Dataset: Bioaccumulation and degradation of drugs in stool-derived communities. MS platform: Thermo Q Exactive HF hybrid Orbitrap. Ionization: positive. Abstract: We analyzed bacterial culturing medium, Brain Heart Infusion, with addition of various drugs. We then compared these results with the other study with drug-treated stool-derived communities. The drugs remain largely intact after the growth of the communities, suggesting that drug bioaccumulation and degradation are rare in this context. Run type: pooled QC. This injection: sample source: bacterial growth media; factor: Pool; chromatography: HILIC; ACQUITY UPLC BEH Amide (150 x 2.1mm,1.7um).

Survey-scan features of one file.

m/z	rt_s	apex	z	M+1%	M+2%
263.1139	165	1.2e6	-	-	-
375.2392	165	8.9e5	-	-	-
316.1507	165	8.8e5	-	-	-
515.2829	165	7.5e5	-	-	-
562.2730	165	6.4e5	-	-	-
279.1455	165	5.9e5	-	-	-
295.2492	165	5.7e5	-	-	-
674.3002	165	4.6e5	-	-	-
212.1031	165	4.4e5	-	-	-
240.1707	165	4.3e5	-	-	-
437.2509	166	3.2e6	1	25	-
345.2499	166	2.5e6	1	19	-
360.1501	166	2.3e6	-	-	-
573.3145	166	2.1e6	1	41	-
422.2497	166	2.0e6	-	-	-
357.2498	166	1.7e6	-	-	-
557.3662	166	1.3e6	-	-	-
687.3328	166	1.1e6	2	76	-
659.3366	166	1.1e6	-	-	-
193.1317	166	7.8e5	-	-	-
265.1299	166	5.1e5	-	-	-
326.1348	166	4.7e5	-	-	-
638.4241	166	4.7e5	-	-	-
319.7154	166	4.2e5	-	-	-
557.2935	166	3.8e5	-	-	-
123.0555	166	3.5e5	-	-	-
334.1608	166	4.2e6	1	12	-
142.0976	166	3.8e6	-	-	-
336.2282	166	3.5e6	1	18	-
374.6888	166	3.4e6	2	70	-
233.1497	166	2.1e6	-	-	-
357.1884	166	1.4e6	-	-	-
304.1616	166	1.3e6	-	-	-
124.0871	166	1.2e6	-	-	-
287.1171	166	1.1e6	-	-	-
446.2247	166	1.1e6	-	-	-
258.1565	166	7.1e5	-	-	-
601.3195	166	4.8e5	-	-	-
274.1765	166	4.7e5	-	-	-
272.1355	167	4.7e6	-	-	-
465.1653	167	4.0e6	-	-	-
149.0267	167	3.5e6	-	-	-
368.2299	167	2.6e6	-	-	-
253.0934	167	2.5e6	-	-	-
383.2038	167	1.7e6	-	-	-
188.0353	167	1.6e6	-	-	-
653.3622	167	1.4e6	-	-	-
180.0867	167	9.8e5	-	-	-
432.2083	167	9.3e5	-	-	-
170.1653	167	8.3e5	-	-	-
385.2560	167	7.6e5	-	-	-
499.2594	167	6.5e5	-	-	-
368.1458	167	4.9e5	-	-	-
340.1979	167	3.8e6	1	14	-
376.1717	167	2.3e6	-	-	-
231.0977	167	2.1e6	-	-	-
364.1618	167	1.9e6	-	-	-
274.0920	167	1.8e6	-	-	-
345.1767	167	1.4e6	-	-	-
722.3175	167	1.2e6	1	40	-
179.1284	167	1.0e6	-	-	-
334.1438	167	8.3e5	-	-	-
303.1456	167	7.2e5	-	-	-
502.2164	167	7.2e5	-	-	-
423.2355	167	5.8e5	-	-	-
558.3677	167	4.9e5	-	-	-
409.1819	167	4.5e5	-	-	-
502.3233	167	3.8e5	-	-	-
193.1436	167	3.6e5	-	-	-
230.1862	167	3.8e6	-	-	-
656.3802	167	3.2e6	1	34	-
328.6935	167	1.5e6	2	50	-
502.2509	167	1.4e6	-	-	-
423.2602	167	1.3e6	-	-	-
265.0849	167	1.2e6	-	-	-
433.1927	167	9.7e5	-	-	-
693.2488	167	9.1e5	-	-	-
467.2617	167	7.8e5	-	-	-
543.2550	167	7.8e5	-	-	-
408.1979	167	7.4e5	-	-	-
184.0733	168	4.0e6	-	-	-
545.3075	168	3.2e6	1	36	-
519.2293	168	2.6e6	-	-	-
263.1064	168	2.6e6	-	-	-
389.2034	168	2.6e6	-	-	-
125.0005	168	2.2e6	-	-	-
329.1822	168	2.0e6	-	-	-
198.1237	168	1.5e6	-	-	-
259.2762	168	1.4e6	-	-	-
612.3009	168	1.3e6	-	-	-
650.3678	168	1.2e6	-	-	-
64.7777	168	1.2e6	-	-	-
64.7787	168	9.6e5	-	-	-
523.2267	168	8.4e5	-	-	-
296.0659	168	8.4e5	-	-	-
98.9846	168	7.7e5	-	-	-
430.2774	168	6.7e5	-	-	-
316.1630	168	6.4e5	-	-	-
333.1658	168	6.3e5	-	-	-
241.1297	168	6.1e5	-	-	-
91.0546	168	3.7e5	-	-	-
91.0586	168	3.5e5	-	-	-
359.2653	168	3.8e6	-	-	-
252.1710	168	2.6e6	-	-	-
477.2197	168	2.0e6	-	-	-
551.2856	168	1.6e6	-	-	-
83.0608	168	1.3e6	-	-	-
361.1982	168	1.3e6	-	-	-
256.9519	168	1.2e6	-	-	-
573.2879	168	1.0e6	-	-	-
227.1029	168	1.0e6	-	-	-
303.1550	168	1.0e6	-	-	-
440.2255	168	9.9e5	-	-	-
608.2961	168	9.8e5	-	-	-
297.1080	168	6.2e5	-	-	-
72.0500	168	5.7e5	-	-	-
65.0495	168	5.4e5	-	-	-
136.0619	168	5.3e5	-	-	-
457.2403	168	5.1e5	-	-	-
152.1078	168	4.2e5	-	-	-
109.0690	169	3.9e6	-	-	-
333.1921	169	2.5e6	-	-	-
431.2136	169	2.0e6	-	-	-
292.1501	169	9.7e5	-	-	-
780.4976	169	8.6e5	-	-	-
226.1550	169	8.0e5	-	-	-
61.0318	169	7.9e5	-	-	-
531.2770	169	7.4e5	-	-	-
415.2268	169	7.2e5	-	-	-
245.1262	169	6.6e5	-	-	-
442.2779	169	5.2e5	-	-	-
476.2356	169	4.3e5	-	-	-
319.1402	169	2.5e6	-	-	-
588.2990	169	1.6e6	-	-	-
325.0431	169	1.2e6	-	-	-
390.1986	169	1.0e6	-	-	-
606.2620	169	9.7e5	-	-	-
98.0240	169	8.7e5	-	-	-
61.0326	169	7.3e5	-	-	-
660.3194	169	6.7e5	-	-	-
63.2034	169	6.0e5	-	-	-
488.3073	169	5.7e5	-	-	-
248.1132	169	5.3e5	-	-	-
72.0511	169	4.8e5	-	-	-
239.1140	169	4.2e5	-	-	-
241.6579	169	4.2e5	-	-	-
385.1291	169	2.5e6	-	-	-
362.1560	169	2.2e6	-	-	-
436.2407	169	1.7e6	-	-	-
302.1350	169	1.6e6	-	-	-
428.2869	169	1.4e6	1	40	-
248.1242	169	1.4e6	-	-	-
199.0827	169	1.3e6	-	-	-
398.2045	169	1.2e6	-	-	-
274.1397	169	1.2e6	-	-	-
162.0761	169	1.1e6	-	-	-
134.0579	169	8.6e5	-	-	-
239.1505	169	8.1e5	-	-	-
74.0242	169	8.0e5	-	-	-
377.2034	169	7.8e5	-	-	-
239.1391	169	7.8e5	-	-	-
155.0428	169	7.3e5	-	-	-
70.0293	169	7.2e5	-	-	-
65.0485	169	6.7e5	-	-	-
579.8287	169	6.3e5	-	-	-
157.0609	169	6.2e5	-	-	-
243.1704	169	5.4e5	-	-	-
116.0345	170	4.4e6	-	-	-
631.3233	170	4.2e6	1	35	-
151.0794	170	2.2e6	-	-	-
620.2773	170	2.0e6	-	-	-
275.1253	170	1.7e6	-	-	-
453.2460	170	1.1e6	-	-	-
149.0577	170	1.1e6	-	-	-
393.2249	170	8.1e5	-	-	-
460.3132	170	8.1e5	-	-	-
189.0871	170	8.0e5	-	-	-
332.2377	170	7.8e5	-	-	-
599.8566	170	7.1e5	-	-	-
387.1991	170	7.0e5	-	-	-
551.2932	170	6.7e5	-	-	-
359.1565	170	6.7e5	-	-	-
647.3610	170	5.8e5	-	-	-
171.0766	170	5.6e5	-	-	-
131.0341	170	5.1e5	-	-	-
156.0769	170	5.0e5	-	-	-
448.1832	170	4.9e5	-	-	-
346.1612	170	4.9e5	-	-	-
504.2303	170	3.9e5	-	-	-
231.1453	170	4.4e6	-	-	-
188.1758	170	3.8e6	1	9	-
359.2404	170	3.8e6	1	21	-
389.2509	170	3.1e6	1	18	-
201.0871	170	2.1e6	-	-	-
678.3211	170	2.0e6	1	44	-
343.1727	170	1.5e6	-	-	-
402.2715	170	1.4e6	-	-	-
379.2091	170	1.3e6	-	-	-
384.1878	170	1.1e6	-	-	-
289.1509	170	1.0e6	-	-	-
